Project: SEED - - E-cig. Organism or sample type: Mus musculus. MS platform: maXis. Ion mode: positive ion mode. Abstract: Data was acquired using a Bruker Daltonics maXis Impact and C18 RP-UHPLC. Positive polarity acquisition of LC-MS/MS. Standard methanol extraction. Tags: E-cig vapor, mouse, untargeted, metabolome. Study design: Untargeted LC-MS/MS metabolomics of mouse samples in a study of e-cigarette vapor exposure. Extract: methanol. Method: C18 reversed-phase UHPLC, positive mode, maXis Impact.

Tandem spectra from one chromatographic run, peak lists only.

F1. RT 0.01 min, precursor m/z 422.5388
131.0010 100
149.0115 62
112.9897 26
351.9532 13
167.0205 11
331.9536 11
393.9674 10
415.9758 9
311.9451 8
134.9942 7

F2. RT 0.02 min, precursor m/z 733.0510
644.0098 100
622.0292 74
131.0000 26
377.0191 24
149.0101 20
115.0353 12
602.0234 11
645.0134 10
623.0289 10
167.0235 5

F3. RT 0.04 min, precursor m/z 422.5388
131.0010 100
149.0111 78
393.9692 15
167.0232 14
112.9882 12
288.9907 10
329.9575 9
151.0089 9
98.9752 8
86.9756 7

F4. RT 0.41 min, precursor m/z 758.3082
132.1007 100
145.0487 23
86.0963 20
163.0598 14
276.1432 8
141.0536 8
133.1054 8
127.0380 6
333.0841 6
325.1143 5

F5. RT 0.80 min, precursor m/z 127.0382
127.0381 100
109.0272 12
71.0122 1

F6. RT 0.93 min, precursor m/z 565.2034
188.0701 100
205.0963 23
189.0731 14
146.0589 8
159.0908 4
206.0997 4

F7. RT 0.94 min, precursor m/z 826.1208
622.0291 100
188.0700 30
623.0315 14
205.0971 13
189.0730 3

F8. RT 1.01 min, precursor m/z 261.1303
261.1302 100
131.0000 18
149.0130 12
167.0196 5
146.0599 4
98.9741 4
159.0934 4
112.9896 3
84.0438 3

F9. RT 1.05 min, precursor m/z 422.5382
131.0025 100
181.0497 54
198.1116 30
234.9894 25
149.0090 23

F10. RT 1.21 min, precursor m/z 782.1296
144.0795 100
622.0287 26
161.1066 26
145.0831 14
162.1101 3

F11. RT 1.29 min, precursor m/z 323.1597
144.0800 100
131.0009 23
147.0440 11
228.9708 11
174.0736 11
149.0136 10
145.0860 9
246.9799 9
276.1174 8
156.0757 7

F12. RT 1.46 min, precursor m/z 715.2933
295.1279 100
166.0857 67
120.0796 23
296.1332 15
278.1028 10
232.0961 8
167.0878 7
130.0491 4
186.0920 3
